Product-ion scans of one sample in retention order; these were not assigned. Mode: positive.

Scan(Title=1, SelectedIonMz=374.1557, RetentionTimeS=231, peak_list={176.0820: 23, 177.0858: 4, 374.1562: 100})

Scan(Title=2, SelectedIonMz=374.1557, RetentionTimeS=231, peak_list={113.1301: 4, 169.1817: 7, 176.0548: 16, 297.3329: 6, 311.2449: 7, 329.3384: 10, 339.2862: 22, 355.3062: 6, 356.2950: 27, 357.2178: 100})

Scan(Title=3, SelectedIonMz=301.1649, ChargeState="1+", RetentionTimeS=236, peak_list={123.0812: 11, 165.1936: 8, 169.0376: 11, 189.1432: 7, 213.0849: 9, 227.0016: 13, 240.2550: 38, 241.1604: 29, 243.1471: 9, 255.1692: 21, 257.0702: 14, 273.2679: 11, 283.1104: 100, 284.1158: 45})

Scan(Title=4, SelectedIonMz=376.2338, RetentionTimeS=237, peak_list={97.0748: 11, 99.0592: 35, 111.0866: 5, 113.1197: 11, 123.0671: 7, 141.0905: 5, 157.0654: 47, 169.1197: 6, 299.0909: 9, 316.2717: 5, 331.2297: 7, 341.1904: 37, 358.2648: 20, 359.1554: 100})

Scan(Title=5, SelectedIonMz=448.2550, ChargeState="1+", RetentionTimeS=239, peak_list={97.0557: 13, 99.0661: 14, 109.0472: 12, 113.0027: 10, 115.0181: 17, 123.1562: 12, 157.0467: 12, 169.0734: 29, 318.1919: 32, 371.1653: 12, 392.1972: 17, 413.0274: 34, 430.4123: 46, 431.2209: 100})

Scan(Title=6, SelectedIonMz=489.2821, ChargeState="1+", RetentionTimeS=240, peak_list={211.1610: 6, 345.3203: 6, 359.2584: 18, 401.2141: 14, 412.3255: 11, 429.1724: 21, 431.3043: 10, 443.3897: 8, 453.3096: 17, 454.3186: 18, 471.3087: 100, 472.3537: 68, 480.7414: 48, 481.4716: 9})

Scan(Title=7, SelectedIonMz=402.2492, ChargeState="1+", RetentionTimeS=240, peak_list={113.0593: 79, 123.0412: 77, 123.0801: 100, 151.1470: 67, 165.1714: 55})

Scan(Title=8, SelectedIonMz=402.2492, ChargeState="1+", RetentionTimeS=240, peak_list={271.2648: 10, 283.1758: 7, 315.1503: 11, 326.2693: 9, 329.0600: 40, 343.1744: 19, 345.2668: 7, 358.2659: 8, 361.0726: 7, 367.3156: 14, 368.2032: 12, 375.3262: 7, 385.2180: 100, 386.2677: 48})

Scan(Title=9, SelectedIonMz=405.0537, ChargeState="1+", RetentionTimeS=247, peak_list={123.1114: 6, 183.1632: 4, 251.2543: 4, 291.2475: 7, 305.2439: 4, 317.2804: 4, 345.2233: 16, 347.2329: 10, 359.4042: 11, 369.2623: 10, 376.8254: 4, 387.1423: 100, 388.2892: 32})

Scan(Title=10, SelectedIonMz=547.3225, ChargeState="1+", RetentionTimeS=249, peak_list={417.1787: 39, 433.0538: 12, 449.2765: 12, 459.3907: 11, 470.2795: 12, 471.3026: 18, 487.3694: 31, 489.2472: 21, 503.3482: 12, 511.1902: 13, 512.2160: 36, 529.3853: 100, 530.3418: 43, 538.8018: 12})

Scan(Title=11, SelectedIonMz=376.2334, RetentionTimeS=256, peak_list={99.0290: 28, 101.1401: 6, 111.1529: 5, 113.0590: 8, 115.1524: 5, 141.1227: 4, 157.0654: 45, 169.1589: 5, 171.1848: 5, 299.2861: 6, 313.1762: 6, 341.2337: 29, 358.2449: 24, 359.1867: 100})

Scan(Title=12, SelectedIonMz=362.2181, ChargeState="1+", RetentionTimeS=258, peak_list={95.1259: 5, 97.1154: 14, 99.0846: 16, 101.1240: 12, 111.1479: 10, 113.0387: 12, 141.1069: 7, 157.0226: 12, 215.0947: 4, 232.2543: 7, 327.1840: 7, 344.4173: 33, 345.1938: 100, 362.2214: 50})

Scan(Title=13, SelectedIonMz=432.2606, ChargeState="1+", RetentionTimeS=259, peak_list={99.0136: 5, 113.0207: 5, 123.0871: 4, 127.1204: 4, 171.0724: 5, 302.2456: 5, 355.1191: 6, 381.3071: 6, 396.3403: 6, 397.1786: 13, 414.2978: 19, 415.2421: 100})

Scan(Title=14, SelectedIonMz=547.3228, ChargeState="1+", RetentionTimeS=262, peak_list={300.1498: 11, 359.2278: 11, 415.2003: 12, 417.2706: 41, 459.3225: 19, 487.3185: 32, 489.3701: 30, 501.3635: 17, 503.3696: 17, 511.4062: 17, 512.2641: 36, 528.6823: 15, 529.4059: 100, 530.3432: 96})

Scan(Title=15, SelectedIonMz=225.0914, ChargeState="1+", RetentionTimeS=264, peak_list={165.1032: 29, 197.1302: 100, 207.1801: 15, 225.0941: 82})

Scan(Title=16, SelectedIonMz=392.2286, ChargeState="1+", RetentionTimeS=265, peak_list={97.0979: 19, 99.0330: 27, 113.0549: 25, 115.0887: 14, 127.1021: 9, 157.1209: 32, 262.1412: 10, 329.1581: 17, 337.0725: 10, 341.3097: 11, 357.1417: 32, 373.6730: 17, 374.3016: 63, 375.1912: 100})

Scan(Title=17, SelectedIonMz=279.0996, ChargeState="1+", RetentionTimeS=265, peak_list={123.0931: 7, 137.1007: 6, 151.1865: 6, 191.2090: 5, 201.1797: 4, 205.2187: 6, 219.1083: 11, 221.1384: 11, 233.1660: 11, 237.1517: 6, 243.2654: 20, 251.2538: 6, 261.1443: 100, 262.2467: 7})

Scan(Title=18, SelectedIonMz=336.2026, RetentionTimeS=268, peak_list={100.9603: 10, 111.1096: 7, 115.0754: 15, 123.1060: 8, 131.1385: 7, 157.1435: 6, 164.1047: 6, 222.1681: 7, 276.1273: 11, 278.2751: 7, 294.1536: 8, 300.2874: 6, 318.2212: 100, 319.2202: 41})

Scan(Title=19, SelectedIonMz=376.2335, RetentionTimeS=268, peak_list={98.9966: 35, 109.0885: 6, 111.0902: 6, 113.1120: 7, 123.0695: 6, 157.0461: 46, 169.1232: 9, 202.0164: 8, 271.0891: 5, 299.1444: 9, 316.1747: 7, 341.1060: 37, 358.3384: 23, 359.1795: 100})

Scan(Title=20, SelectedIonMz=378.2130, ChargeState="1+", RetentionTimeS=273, peak_list={97.1054: 34, 99.0472: 42, 101.0699: 22, 111.1352: 23, 113.1472: 30, 115.0326: 43, 123.1278: 22, 137.1660: 13, 156.9789: 53, 248.1470: 31, 343.1340: 16, 360.2120: 80, 361.2455: 68, 378.2175: 100})

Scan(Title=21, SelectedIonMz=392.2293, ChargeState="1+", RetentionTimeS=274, peak_list={97.0815: 18, 99.0507: 34, 101.0516: 12, 113.0334: 29, 115.0467: 14, 123.0150: 12, 157.0423: 33, 329.0548: 14, 337.0317: 20, 341.2559: 13, 356.2988: 12, 357.2054: 41, 374.3019: 76, 375.1727: 100})

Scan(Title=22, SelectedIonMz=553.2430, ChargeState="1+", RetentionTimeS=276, peak_list={309.1955: 5, 323.2521: 4, 365.1667: 5, 423.2231: 13, 465.3417: 7, 479.2780: 4, 493.2290: 9, 494.2585: 4, 495.2220: 100, 517.1617: 5, 534.6673: 7, 535.3694: 23})

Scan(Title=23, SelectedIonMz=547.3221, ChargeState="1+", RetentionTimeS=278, peak_list={357.2208: 10, 359.3003: 9, 417.1366: 38, 459.3381: 14, 471.2530: 12, 487.3145: 24, 489.1331: 26, 501.3080: 11, 502.9250: 11, 511.4070: 15, 512.4082: 25, 515.3719: 9, 529.3823: 100, 530.3205: 68})

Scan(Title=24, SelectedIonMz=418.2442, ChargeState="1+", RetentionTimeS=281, peak_list={275.1470: 7, 301.1914: 18, 331.1834: 10, 341.3960: 6, 359.1854: 17, 361.2257: 6, 363.1795: 9, 373.2553: 7, 375.3123: 6, 383.0325: 9, 384.2137: 8, 391.2668: 7, 401.2417: 100, 402.2313: 41})

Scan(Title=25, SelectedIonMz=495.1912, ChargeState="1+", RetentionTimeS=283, peak_list={127.0155: 7, 179.0469: 9, 181.0263: 24, 195.0420: 34, 209.0575: 5, 227.0464: 5, 283.1100: 15, 313.1203: 43, 369.1830: 80, 383.0660: 5, 439.1288: 100, 495.1903: 72})

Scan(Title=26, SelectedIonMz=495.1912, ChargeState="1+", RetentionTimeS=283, peak_list={369.1374: 13, 439.1223: 100, 477.1403: 13})

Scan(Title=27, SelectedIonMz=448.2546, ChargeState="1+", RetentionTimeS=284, peak_list={99.0390: 17, 109.0598: 10, 113.0672: 9, 123.1269: 12, 141.1243: 11, 157.0885: 16, 169.0960: 16, 187.1050: 9, 318.1910: 36, 381.2801: 8, 413.2318: 22, 429.3625: 9, 430.3549: 34, 431.2278: 100})

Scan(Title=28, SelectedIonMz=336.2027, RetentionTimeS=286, peak_list={97.1361: 6, 99.0688: 7, 115.1301: 11, 123.1230: 16, 131.0652: 8, 194.2045: 9, 222.2369: 11, 248.2056: 10, 276.2763: 12, 278.2141: 8, 300.3217: 9, 308.3132: 7, 318.2503: 100, 319.2292: 29})

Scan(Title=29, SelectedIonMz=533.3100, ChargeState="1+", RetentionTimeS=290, peak_list={393.1572: 21, 403.2422: 26, 445.2776: 15, 449.1245: 30, 459.2383: 15, 473.3005: 29, 475.3478: 15, 489.2680: 12, 497.3679: 16, 498.3858: 18, 514.7366: 10, 515.3789: 100, 516.3209: 47, 524.9106: 52})

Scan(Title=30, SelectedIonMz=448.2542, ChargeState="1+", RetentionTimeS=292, peak_list={97.1147: 14, 99.0381: 15, 113.1226: 14, 115.0674: 20, 141.0532: 13, 157.1365: 19, 169.1676: 31, 318.1990: 34, 354.2586: 23, 392.2564: 21, 403.2641: 15, 413.2083: 28, 430.4453: 42, 431.2451: 100})

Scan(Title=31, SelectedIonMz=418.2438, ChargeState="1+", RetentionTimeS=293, peak_list={209.1416: 10, 249.1436: 6, 275.1844: 6, 319.2454: 9, 342.3098: 6, 359.1501: 19, 361.2993: 7, 373.3026: 11, 375.1863: 8, 377.3486: 6, 383.2175: 13, 384.2729: 8, 401.2704: 100, 402.2078: 44})

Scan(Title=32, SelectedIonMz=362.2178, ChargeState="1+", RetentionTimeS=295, peak_list={97.0849: 11, 99.0314: 20, 101.1083: 10, 112.9239: 15, 115.1471: 9, 157.0759: 14, 181.1113: 6, 215.2349: 4, 232.2098: 8, 302.3386: 6, 326.3376: 5, 327.1479: 11, 344.2481: 21, 345.1685: 100})

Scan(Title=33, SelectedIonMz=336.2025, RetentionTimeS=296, peak_list={97.0905: 14, 115.1301: 6, 123.1673: 9, 164.1526: 7, 194.0881: 7, 206.2618: 6, 276.2158: 8, 277.2005: 5, 278.2509: 9, 285.1127: 5, 290.2423: 5, 300.3061: 10, 318.2564: 100, 319.2740: 39})

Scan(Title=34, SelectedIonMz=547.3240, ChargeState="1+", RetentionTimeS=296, peak_list={361.2541: 15, 401.3746: 16, 417.2314: 37, 459.1848: 14, 471.3295: 13, 473.2719: 13, 487.2047: 40, 489.2224: 23, 503.2701: 20, 511.2831: 15, 512.3785: 32, 528.7473: 28, 529.4486: 100, 530.4564: 92})

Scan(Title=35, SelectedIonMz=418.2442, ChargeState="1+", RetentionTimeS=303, peak_list={123.1225: 6, 209.1284: 10, 275.2202: 7, 305.2440: 6, 319.1996: 5, 331.1217: 11, 359.1677: 14, 361.3254: 6, 363.1742: 8, 373.3286: 11, 383.2892: 21, 384.1822: 10, 401.2740: 100, 402.1651: 43})

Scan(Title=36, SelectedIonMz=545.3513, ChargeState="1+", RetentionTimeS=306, peak_list={355.3210: 14, 415.2676: 29, 457.1926: 19, 468.4540: 35, 469.4957: 21, 485.2747: 25, 486.5683: 19, 487.3845: 38, 501.3082: 14, 509.2398: 12, 510.2784: 32, 526.4693: 20, 527.3444: 100, 528.3439: 83})

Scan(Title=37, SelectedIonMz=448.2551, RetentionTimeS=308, peak_list={115.1233: 5, 169.0735: 7, 318.2042: 11, 337.0464: 6, 393.0348: 100, 413.2982: 7, 430.4212: 13, 431.3178: 32})

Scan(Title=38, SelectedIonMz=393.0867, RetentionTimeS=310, peak_list={333.1885: 5, 337.0314: 100, 375.2357: 17})

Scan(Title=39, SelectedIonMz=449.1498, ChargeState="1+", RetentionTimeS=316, peak_list={147.1172: 4, 260.9929: 30, 337.0240: 53, 393.0867: 100, 432.3485: 4, 449.1476: 39})

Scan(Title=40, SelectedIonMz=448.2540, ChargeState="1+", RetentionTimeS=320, peak_list={97.0656: 14, 99.0138: 19, 113.0736: 15, 115.1270: 16, 123.1443: 15, 141.0842: 16, 157.0828: 19, 169.0681: 26, 318.1647: 31, 371.2306: 12, 413.2970: 25, 429.4675: 15, 430.3057: 58, 431.2285: 100})

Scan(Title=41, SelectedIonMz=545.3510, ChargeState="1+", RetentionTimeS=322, peak_list={297.2713: 18, 372.3528: 11, 373.2818: 14, 399.1917: 12, 415.2977: 22, 431.2769: 12, 469.2636: 10, 485.2386: 25, 487.4238: 19, 499.2698: 18, 509.5809: 16, 510.4157: 29, 527.3254: 100, 528.3254: 56})

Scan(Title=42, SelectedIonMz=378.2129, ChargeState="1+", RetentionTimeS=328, peak_list={97.0902: 57, 99.0560: 87, 101.1307: 27, 115.1279: 55, 123.1466: 32, 141.1114: 37, 142.1148: 18, 157.0437: 52, 179.1463: 16, 248.2063: 38, 317.8422: 17, 343.2620: 24, 360.2879: 98, 361.3144: 100})

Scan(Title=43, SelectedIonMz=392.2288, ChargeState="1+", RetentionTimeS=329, peak_list={99.1092: 25, 115.1101: 18, 123.1450: 14, 149.1016: 10, 157.1206: 21, 262.2455: 11, 332.1852: 13, 333.2608: 11, 337.2151: 12, 341.2954: 14, 346.3313: 12, 357.2493: 33, 374.3213: 100, 375.2210: 95})

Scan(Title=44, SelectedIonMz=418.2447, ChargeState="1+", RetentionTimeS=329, peak_list={97.0591: 7, 99.0642: 10, 113.1264: 5, 123.1534: 9, 153.1091: 5, 157.1758: 9, 169.1131: 6, 341.1793: 8, 358.1391: 5, 373.1479: 5, 383.2867: 21, 400.4050: 30, 401.2130: 100})

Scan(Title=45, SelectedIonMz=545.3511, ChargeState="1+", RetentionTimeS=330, peak_list={237.1173: 14, 309.1120: 13, 355.1192: 10, 415.2221: 35, 451.3333: 12, 457.2821: 17, 469.3376: 25, 471.2246: 9, 485.1921: 17, 486.7822: 17, 499.4462: 14, 510.3810: 20, 527.3229: 100, 528.3571: 36})

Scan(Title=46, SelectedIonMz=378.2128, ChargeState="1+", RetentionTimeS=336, peak_list={97.0433: 42, 99.0183: 70, 101.1099: 34, 111.0899: 44, 113.0458: 52, 115.1549: 67, 123.1368: 45, 141.0806: 42, 157.1097: 38, 248.3050: 45, 327.3089: 23, 342.7615: 30, 360.4085: 91, 361.2202: 100})

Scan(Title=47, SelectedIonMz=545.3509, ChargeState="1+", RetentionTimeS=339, peak_list={255.1756: 23, 260.2119: 12, 267.2395: 12, 297.1104: 17, 415.2672: 13, 425.4520: 14, 457.3831: 16, 469.2609: 13, 485.2388: 22, 486.4596: 16, 487.2437: 18, 510.3795: 28, 527.3546: 100, 528.3471: 69})

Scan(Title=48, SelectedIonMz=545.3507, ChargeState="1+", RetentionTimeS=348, peak_list={287.2230: 15, 299.1327: 23, 313.3314: 14, 415.3138: 19, 433.3551: 14, 487.1575: 23, 492.4625: 17, 501.4025: 21, 509.4973: 32, 510.3713: 27, 526.7874: 21, 527.4309: 100, 528.4349: 71, 536.3909: 23})

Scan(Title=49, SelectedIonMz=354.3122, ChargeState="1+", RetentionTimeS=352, peak_list={103.0698: 25, 175.2071: 13, 209.1053: 7, 256.1441: 7, 266.2893: 8, 267.1147: 15, 294.2334: 13, 295.0998: 13, 296.1844: 15, 297.1720: 7, 308.1754: 17, 318.2527: 15, 336.1850: 100, 337.2048: 47})

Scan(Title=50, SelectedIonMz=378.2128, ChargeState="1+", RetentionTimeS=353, peak_list={97.0842: 37, 99.1131: 100, 101.0837: 24, 111.0766: 31, 113.1411: 45, 115.0287: 42, 123.0840: 37, 141.0680: 24, 157.1285: 44, 248.1477: 44, 318.2010: 31, 332.3383: 23, 360.3207: 99, 361.2509: 81})

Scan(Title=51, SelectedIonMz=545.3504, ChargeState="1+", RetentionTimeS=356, peak_list={301.2802: 9, 415.3091: 10, 473.2223: 13, 485.1507: 21, 487.2981: 18, 492.0847: 10, 503.2041: 9, 509.4323: 12, 510.1795: 13, 526.3434: 13, 527.3659: 74, 528.3235: 27, 536.5633: 9, 545.3501: 100})

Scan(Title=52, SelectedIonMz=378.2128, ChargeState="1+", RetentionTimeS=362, peak_list={95.1314: 18, 97.0882: 37, 101.1371: 23, 111.1380: 25, 113.1342: 32, 115.0831: 35, 123.0318: 27, 139.1413: 22, 141.0705: 35, 156.9915: 29, 231.1808: 22, 248.2237: 28, 360.4191: 100, 361.2656: 58})

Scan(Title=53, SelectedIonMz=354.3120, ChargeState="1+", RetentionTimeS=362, peak_list={103.0867: 23, 175.1610: 7, 266.0371: 8, 294.3593: 10, 295.3463: 6, 296.1050: 11, 298.1797: 5, 308.2045: 13, 312.1760: 8, 313.2198: 8, 318.3114: 22, 326.8987: 5, 336.2439: 100, 337.2434: 29})

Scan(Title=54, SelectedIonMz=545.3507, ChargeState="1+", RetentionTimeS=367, peak_list={196.9246: 9, 229.1758: 11, 297.1537: 14, 372.1182: 9, 397.3521: 9, 415.3085: 22, 424.3431: 11, 441.2274: 14, 457.4109: 8, 487.3526: 16, 526.3676: 30, 527.4987: 100, 528.4377: 16, 545.3503: 73})

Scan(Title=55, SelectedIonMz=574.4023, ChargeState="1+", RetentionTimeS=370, peak_list={315.3157: 7, 401.3361: 9, 439.2760: 8, 444.4087: 8, 455.2893: 10, 481.6723: 13, 487.3058: 12, 497.4443: 11, 516.4395: 8, 523.3748: 10, 529.4119: 9, 539.4174: 57, 556.4571: 39, 557.3432: 100})

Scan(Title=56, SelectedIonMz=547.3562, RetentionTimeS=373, peak_list={417.2619: 9, 433.3012: 4, 459.2753: 5, 485.5528: 5, 487.3465: 13, 489.3354: 8, 501.4748: 4, 503.3319: 4, 511.3516: 5, 512.3359: 9, 529.3982: 48, 530.3389: 39, 538.6335: 5, 547.3568: 100})

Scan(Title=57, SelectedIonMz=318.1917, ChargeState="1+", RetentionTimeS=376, peak_list={97.0878: 12, 99.0084: 20, 101.0879: 7, 109.0788: 6, 113.1021: 10, 115.0217: 6, 126.9836: 6, 157.0633: 36, 169.1201: 8, 243.0598: 8, 263.0495: 10, 283.1148: 10, 300.1847: 13, 301.1151: 100})

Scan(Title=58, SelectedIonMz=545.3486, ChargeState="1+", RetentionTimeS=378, peak_list={119.9901: 5, 123.0426: 7, 127.9599: 5, 137.0559: 7, 143.8764: 5, 184.0735: 100, 185.0775: 14, 230.2681: 5, 248.2439: 5, 281.0597: 6, 322.6926: 5, 392.9595: 7, 409.7455: 5, 473.9063: 5})

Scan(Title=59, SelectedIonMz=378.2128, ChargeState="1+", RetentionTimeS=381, peak_list={97.1297: 39, 99.0949: 46, 111.0841: 31, 113.0685: 37, 115.0619: 55, 123.1544: 22, 141.1078: 26, 142.0398: 23, 157.0521: 35, 248.1479: 52, 320.3786: 14, 332.2672: 13, 360.3000: 100, 361.1829: 61})

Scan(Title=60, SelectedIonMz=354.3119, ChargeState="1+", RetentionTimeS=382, peak_list={103.0241: 15, 116.1438: 35, 123.1267: 8, 175.1967: 10, 222.2585: 9, 241.1628: 7, 267.0653: 26, 294.1487: 11, 295.1401: 9, 296.2194: 13, 308.2544: 38, 318.1933: 14, 336.1736: 100, 337.2227: 36})

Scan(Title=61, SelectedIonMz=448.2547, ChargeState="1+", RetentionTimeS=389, peak_list={97.0273: 17, 99.0463: 23, 113.0734: 15, 123.0613: 16, 141.0849: 21, 169.0567: 19, 289.0489: 15, 318.1926: 35, 403.2772: 20, 413.2390: 21, 429.2831: 17, 430.3538: 60, 431.1901: 100, 439.7755: 14})

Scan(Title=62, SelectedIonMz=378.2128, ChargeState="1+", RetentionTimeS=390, peak_list={97.1286: 26, 101.0480: 23, 111.1378: 25, 115.0633: 32, 123.1153: 18, 141.1305: 32, 155.1172: 13, 157.1252: 20, 248.0605: 32, 318.1820: 15, 320.3248: 13, 343.2495: 17, 360.2536: 100, 361.2054: 52})

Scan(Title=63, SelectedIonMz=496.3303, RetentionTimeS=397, peak_list={104.0909: 9, 184.0574: 23, 185.0700: 9, 186.0436: 6, 476.2949: 5, 477.3477: 44, 478.3144: 100, 479.3118: 7})

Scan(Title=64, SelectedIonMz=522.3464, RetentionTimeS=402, peak_list={184.0479: 67, 185.0602: 31, 186.0645: 20, 503.4402: 8, 504.3416: 100})

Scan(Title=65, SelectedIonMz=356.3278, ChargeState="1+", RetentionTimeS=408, peak_list={169.1777: 11, 180.9823: 22, 255.1629: 17, 256.0155: 18, 264.2642: 11, 268.2049: 20, 282.2514: 13, 296.2568: 29, 297.3115: 18, 300.1674: 14, 310.1951: 16, 320.1957: 46, 338.2326: 100, 339.1716: 99})

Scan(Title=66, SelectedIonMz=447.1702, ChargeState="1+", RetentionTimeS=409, peak_list={216.1666: 8, 223.1261: 6, 259.0107: 11, 272.2131: 23, 279.1292: 13, 280.1734: 12, 318.2573: 5, 335.1013: 21, 336.1798: 100, 391.1266: 40, 392.1268: 58, 429.2346: 6, 430.4666: 14, 431.3024: 13})

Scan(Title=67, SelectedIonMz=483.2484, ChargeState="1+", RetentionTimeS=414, peak_list={104.1070: 41, 146.9821: 23, 184.0737: 100, 185.0773: 8, 337.2746: 11, 464.3140: 11, 483.2491: 95})

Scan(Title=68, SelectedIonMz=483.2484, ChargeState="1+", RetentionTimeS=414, peak_list={146.9808: 5, 184.0550: 38, 359.3192: 5, 464.3788: 100, 465.3529: 63})

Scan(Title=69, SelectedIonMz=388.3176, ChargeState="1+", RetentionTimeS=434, peak_list={353.1513: 13, 370.1671: 10, 371.2186: 100})

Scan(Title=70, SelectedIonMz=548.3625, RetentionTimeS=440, peak_list={184.0718: 30, 185.0723: 10, 529.4412: 85, 530.4052: 100, 531.2327: 4})

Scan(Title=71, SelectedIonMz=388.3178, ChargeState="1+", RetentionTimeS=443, peak_list={269.3200: 6, 353.2740: 9, 370.2871: 13, 371.2296: 100})

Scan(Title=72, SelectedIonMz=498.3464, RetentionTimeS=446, peak_list={184.0842: 59, 185.0646: 27, 186.0663: 20, 478.4238: 4, 479.3591: 15, 480.3541: 100, 481.3328: 15})

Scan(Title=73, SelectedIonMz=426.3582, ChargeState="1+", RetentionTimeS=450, peak_list={157.0995: 1, 241.2649: 1, 247.2484: 2, 255.1640: 2, 265.2532: 3, 269.1803: 2, 283.2145: 3, 297.1917: 2, 311.2315: 2, 325.2595: 1, 367.2798: 12, 408.3118: 1, 409.3441: 1, 426.3538: 100})

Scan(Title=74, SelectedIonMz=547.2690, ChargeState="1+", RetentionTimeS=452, peak_list={104.1070: 39, 146.9821: 13, 184.0737: 100, 185.0780: 6, 487.2712: 7, 528.3477: 6})

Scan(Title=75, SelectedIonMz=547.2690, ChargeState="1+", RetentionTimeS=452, peak_list={184.0659: 29, 486.3584: 8, 487.2991: 58, 488.3269: 11, 511.4420: 5, 528.3446: 71, 529.3796: 100, 530.3716: 25, 538.7380: 6})

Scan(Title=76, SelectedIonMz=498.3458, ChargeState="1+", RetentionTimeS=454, peak_list={104.1203: 8, 184.0768: 32, 185.0764: 11, 186.0886: 5, 478.3963: 4, 479.4129: 100, 480.3669: 76})

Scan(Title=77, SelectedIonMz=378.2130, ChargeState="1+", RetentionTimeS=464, peak_list={99.0395: 28, 101.1407: 14, 113.1161: 26, 115.1557: 17, 123.1266: 23, 131.0823: 16, 141.0813: 29, 157.0941: 23, 195.1629: 17, 248.2505: 18, 322.0065: 16, 343.3698: 14, 360.3388: 62, 361.2679: 100})

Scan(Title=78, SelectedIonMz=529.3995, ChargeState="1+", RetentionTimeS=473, peak_list={104.1070: 42, 105.1102: 9, 184.0736: 100, 185.0773: 22, 512.3927: 11})

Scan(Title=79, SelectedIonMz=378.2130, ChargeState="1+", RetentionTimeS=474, peak_list={97.0588: 28, 99.1116: 30, 101.0741: 15, 113.1227: 22, 115.0056: 32, 141.0334: 18, 157.1067: 23, 195.1567: 38, 196.1997: 12, 248.1463: 19, 342.8944: 25, 360.2021: 48, 361.2007: 55, 378.2138: 100})

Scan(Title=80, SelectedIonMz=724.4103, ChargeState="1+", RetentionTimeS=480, peak_list={574.4227: 15, 594.4352: 34, 596.3467: 17, 638.5345: 15, 659.3551: 19, 664.3542: 20, 688.4959: 13, 689.6862: 25, 690.5522: 20, 692.6960: 17, 697.6349: 22, 705.6052: 15, 706.6626: 100, 707.4894: 65})

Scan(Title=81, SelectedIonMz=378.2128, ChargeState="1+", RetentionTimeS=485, peak_list={97.1251: 23, 99.0064: 66, 101.1380: 26, 113.0965: 29, 115.0667: 31, 123.0974: 26, 141.0600: 30, 157.1243: 39, 195.0361: 35, 248.1176: 37, 342.3416: 18, 343.2599: 24, 360.2594: 78, 361.2050: 100})

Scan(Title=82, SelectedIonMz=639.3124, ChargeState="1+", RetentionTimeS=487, peak_list={394.0901: 8, 395.0920: 7, 526.1841: 14, 527.1873: 30, 582.2469: 22, 583.2498: 100, 639.3127: 16})

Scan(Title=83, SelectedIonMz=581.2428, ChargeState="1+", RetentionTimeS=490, peak_list={147.1171: 5, 184.0736: 8, 239.0473: 6, 337.0240: 26, 393.0869: 41, 469.1186: 21, 525.1808: 92, 581.2427: 100})

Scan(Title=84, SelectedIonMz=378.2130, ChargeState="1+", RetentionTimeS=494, peak_list={97.0834: 11, 99.1227: 26, 101.0530: 10, 111.1429: 14, 113.0494: 16, 115.0861: 18, 123.1288: 12, 141.1226: 11, 157.0988: 17, 195.2263: 13, 248.1272: 10, 319.2405: 100, 360.2184: 58, 361.1814: 40})

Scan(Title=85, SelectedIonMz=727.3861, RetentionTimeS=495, peak_list={123.0421: 4, 369.1832: 10, 557.2050: 8, 613.2697: 39, 669.3322: 100, 727.3840: 30})

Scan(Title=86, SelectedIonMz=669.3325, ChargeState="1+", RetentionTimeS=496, peak_list={181.0265: 21, 245.0944: 8, 283.1102: 12, 313.1207: 32, 369.1833: 100, 501.1449: 4, 557.2079: 54, 613.2706: 83, 669.3328: 33})

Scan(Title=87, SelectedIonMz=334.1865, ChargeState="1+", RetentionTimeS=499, peak_list={97.1141: 16, 99.0571: 15, 101.1099: 21, 113.0648: 15, 115.0579: 17, 167.0448: 10, 169.0158: 18, 171.0439: 14, 204.1493: 11, 215.1400: 13, 273.9472: 14, 299.1741: 11, 316.1940: 60, 317.1339: 100})

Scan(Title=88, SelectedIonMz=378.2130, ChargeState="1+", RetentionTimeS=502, peak_list={99.0440: 9, 318.2110: 16, 319.1949: 100})

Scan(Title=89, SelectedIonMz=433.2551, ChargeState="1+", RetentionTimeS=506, peak_list={223.0984: 23, 303.2479: 8, 335.3142: 7, 373.3170: 14, 375.2202: 9, 377.0720: 59, 387.4656: 12, 397.4281: 11, 398.3684: 13, 401.4561: 10, 405.4357: 11, 414.5073: 12, 415.3651: 100, 416.2725: 69})

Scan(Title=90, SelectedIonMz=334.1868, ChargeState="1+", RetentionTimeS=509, peak_list={97.0425: 19, 99.0989: 17, 101.0725: 37, 109.0896: 16, 111.1312: 16, 141.0861: 15, 167.0903: 25, 168.9702: 20, 171.0950: 27, 204.2587: 19, 215.2114: 13, 299.2473: 17, 316.2110: 92, 317.1149: 100})

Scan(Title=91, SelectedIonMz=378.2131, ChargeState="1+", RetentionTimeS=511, peak_list={97.0765: 21, 99.0760: 34, 101.1308: 12, 111.1033: 11, 113.1302: 16, 123.0985: 11, 157.0708: 14, 195.1781: 21, 248.1557: 14, 318.1875: 12, 319.2198: 45, 360.2704: 42, 361.2489: 41, 378.2175: 100})

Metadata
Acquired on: LTQ Velos ETD
Study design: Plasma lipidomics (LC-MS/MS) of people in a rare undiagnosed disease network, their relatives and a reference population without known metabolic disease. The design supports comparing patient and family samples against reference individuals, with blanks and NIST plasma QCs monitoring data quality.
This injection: method: LC-MS/MS lipidomics positive mode; run type: pooled QC
Project: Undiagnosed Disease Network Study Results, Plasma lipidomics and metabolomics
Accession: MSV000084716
